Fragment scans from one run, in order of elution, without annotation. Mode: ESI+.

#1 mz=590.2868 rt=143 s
Big peaks, 33-100%: 244.111, 155.055, 127.054
Mid-size peaks, 8-33%: 543.297, 517.235, 448.760, 391.675, 380.182, 252.120, 245.113

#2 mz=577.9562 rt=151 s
Big peaks, 33-100%: 487.262, 341.168, 155.055, 127.056
Mid-size peaks, 8-33%: 487.755, 439.229, 429.230, 349.143, 344.157, 128.061

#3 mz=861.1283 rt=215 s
Big peaks, 33-100%: 861.121
Mid-size peaks, 8-33%: 849.865, 801.731, 800.864, 726.579, 638.672, 526.218, 514.783, 443.737, 266.147

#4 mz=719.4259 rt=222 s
Big peaks, 33-100%: 572.333, 571.319, 472.252, 359.164, 246.073
Mid-size peaks, 8-33%: 570.359, 543.324, 360.166, 229.134, 215.115

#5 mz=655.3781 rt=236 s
Big peaks, 33-100%: 472.246, 442.259, 359.162, 212.080
Mid-size peaks, 8-33%: 622.348, 571.325, 459.239, 246.073, 229.135, 200.117

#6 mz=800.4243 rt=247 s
Big peaks, 33-100%: 229.135
Mid-size peaks, 8-33%: 682.366, 487.233, 486.228, 458.227, 407.250, 373.141, 342.227, 230.138
Small peaks, 0-8%: 668.357

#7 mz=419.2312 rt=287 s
Big peaks, 33-100%: 419.235
Mid-size peaks, 8-33%: 365.101, 355.014, 334.977, 288.277, 279.116, 163.002, 150.030, 124.957, 119.017

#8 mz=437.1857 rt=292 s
Big peaks, 33-100%: 437.183
Mid-size peaks, 8-33%: 303.112, 254.019, 224.096, 216.961, 194.076, 176.984, 168.996, 143.057, 133.027

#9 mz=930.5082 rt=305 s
Big peaks, 33-100%: 517.305, 516.302
Mid-size peaks, 8-33%: 540.303, 518.315, 457.220, 438.184, 437.189, 221.107, 184.042, 104.072

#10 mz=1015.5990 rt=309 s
Big peaks, 33-100%: 495.320, 494.318
Mid-size peaks, 8-33%: 708.512, 516.299, 496.327, 477.311, 438.186, 184.051, 104.073
Small peaks, 0-8%: 327.031

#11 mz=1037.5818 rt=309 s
Big peaks, 33-100%: 516.300, 494.316
Mid-size peaks, 8-33%: 590.221, 520.328, 517.303, 504.286, 495.314, 457.224, 437.194, 119.053

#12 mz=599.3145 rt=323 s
Big peaks, 33-100%: 339.277
Mid-size peaks, 8-33%: 340.284, 265.240, 247.221, 184.050, 135.083, 123.083
Small peaks, 0-8%: 339.339, 83.059, 53.909

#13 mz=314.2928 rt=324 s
Big peaks, 33-100%: 297.283, 296.280
Mid-size peaks, 8-33%: 314.293, 149.032, 104.998, 100.041
Small peaks, 0-8%: 202.042, 181.939, 88.045, 86.021

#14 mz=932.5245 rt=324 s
Big peaks, 33-100%: 518.316
Mid-size peaks, 8-33%: 520.324, 519.317, 459.243
Small peaks, 0-8%: 496.335, 460.248, 340.283, 327.304, 293.939, 146.952

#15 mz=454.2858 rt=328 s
Big peaks, 33-100%: 313.261, 282.264
Mid-size peaks, 8-33%: 315.271, 282.317, 177.122, 154.987, 147.098, 123.084, 105.984, 95.049

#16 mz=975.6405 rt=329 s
Big peaks, 33-100%: 497.336, 496.333
Mid-size peaks, 8-33%: 184.050, 104.073
Small peaks, 0-8%: 522.346, 519.317, 518.319, 496.427, 478.330, 295.010

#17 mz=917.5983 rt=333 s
Big peaks, 33-100%: 480.302, 438.290, 339.277
Mid-size peaks, 8-33%: 482.359, 481.309, 462.291, 439.294, 419.240, 340.282, 284.279

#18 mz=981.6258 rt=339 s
Big peaks, 33-100%: 544.329, 522.351, 502.318
Mid-size peaks, 8-33%: 545.337, 523.355, 496.327, 486.262, 443.244, 184.049, 104.074

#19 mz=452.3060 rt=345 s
Big peaks, 33-100%: 280.284
Mid-size peaks, 8-33%: 298.295, 281.286
Small peaks, 0-8%: 452.311, 379.270, 378.271, 299.303, 282.294, 154.983, 98.948

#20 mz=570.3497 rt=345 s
Big peaks, 33-100%: 511.270, 184.049, 146.954, 104.075
Mid-size peaks, 8-33%: 570.342, 512.271, 340.278, 339.310, 339.274, 272.253

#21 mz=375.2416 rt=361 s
Big peaks, 33-100%: 375.239
Mid-size peaks, 8-33%: 359.173, 326.330, 315.080, 313.199, 249.093, 171.026, 158.913, 149.031, 88.040

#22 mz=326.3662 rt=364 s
Big peaks, 33-100%: 326.366, 186.199
Small peaks, 0-8%: 300.885, 241.784, 194.046, 188.202, 187.199, 184.181, 145.040, 97.003

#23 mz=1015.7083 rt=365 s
Big peaks, 33-100%: 551.383, 550.382
Mid-size peaks, 8-33%: 552.395, 548.288, 547.350, 546.349, 184.050
Small peaks, 0-8%: 550.458, 549.290, 466.320

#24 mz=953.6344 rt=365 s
Big peaks, 33-100%: 489.307, 488.304
Mid-size peaks, 8-33%: 466.317, 445.259
Small peaks, 0-8%: 766.565, 749.504, 713.532, 572.357, 510.297, 105.074

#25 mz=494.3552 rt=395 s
Big peaks, 33-100%: 322.334
Mid-size peaks, 8-33%: 340.345, 323.339
Small peaks, 0-8%: 494.356, 492.550, 476.339, 242.266, 154.983, 123.984, 89.022

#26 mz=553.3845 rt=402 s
Big peaks, 33-100%: 553.387, 550.624, 355.057, 313.170, 299.048, 225.023, 223.044
Mid-size peaks, 8-33%: 371.092, 357.053, 314.170

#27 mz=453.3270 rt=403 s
Big peaks, 33-100%: 187.014
Mid-size peaks, 8-33%: 453.326, 205.028, 188.016, 187.051, 89.024
Small peaks, 0-8%: 362.364, 360.376, 351.204, 189.025

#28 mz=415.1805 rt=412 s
Big peaks, 33-100%: 286.300, 194.041, 151.067, 150.123, 150.061, 138.032, 128.079, 122.065, 116.018, 81.034

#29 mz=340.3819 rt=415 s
Big peaks, 33-100%: 340.383
Mid-size peaks, 8-33%: 325.333, 324.311, 296.312, 256.108, 217.245, 216.089, 184.050, 123.088, 95.052

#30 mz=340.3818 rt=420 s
Big peaks, 33-100%: 340.382
Mid-size peaks, 8-33%: 266.177, 86.025
Small peaks, 0-8%: 338.334, 324.311, 297.134, 256.102, 240.213, 213.089, 115.061

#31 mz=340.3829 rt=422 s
Big peaks, 33-100%: 340.381
Mid-size peaks, 8-33%: 296.138, 283.240, 281.170, 258.091, 224.091, 183.159, 177.888, 109.069, 107.061

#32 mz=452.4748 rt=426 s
Big peaks, 33-100%: 452.475
Mid-size peaks, 8-33%: 312.345, 228.213, 200.180, 188.008, 187.013, 102.077
Small peaks, 0-8%: 275.748, 243.285, 205.026

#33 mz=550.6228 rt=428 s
Big peaks, 33-100%: 550.624
Mid-size peaks, 8-33%: 548.493, 314.213, 313.171, 298.341, 276.109, 205.123, 204.117, 74.009
Small peaks, 0-8%: 119.052

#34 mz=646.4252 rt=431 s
Big peaks, 33-100%: 644.292, 643.289
Small peaks, 0-8%: 646.426, 643.369

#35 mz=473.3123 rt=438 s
Big peaks, 33-100%: 362.185, 361.181, 305.118, 249.053, 171.044, 153.029, 125.030
Mid-size peaks, 8-33%: 363.190, 306.120, 107.016

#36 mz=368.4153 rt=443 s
Big peaks, 33-100%: 368.416
Mid-size peaks, 8-33%: 352.350
Small peaks, 0-8%: 324.318, 191.155, 189.090, 137.104, 107.053, 99.025, 99.010, 79.015

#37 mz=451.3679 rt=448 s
Big peaks, 33-100%: 451.366, 426.500, 419.162, 403.359, 289.176, 267.254, 266.270, 228.217, 200.201, 102.055

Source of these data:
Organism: Homo sapiens
Instrument: maXis
Method: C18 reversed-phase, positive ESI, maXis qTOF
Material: sputum
Dataset: Cross Sectional CF Sputum Samples
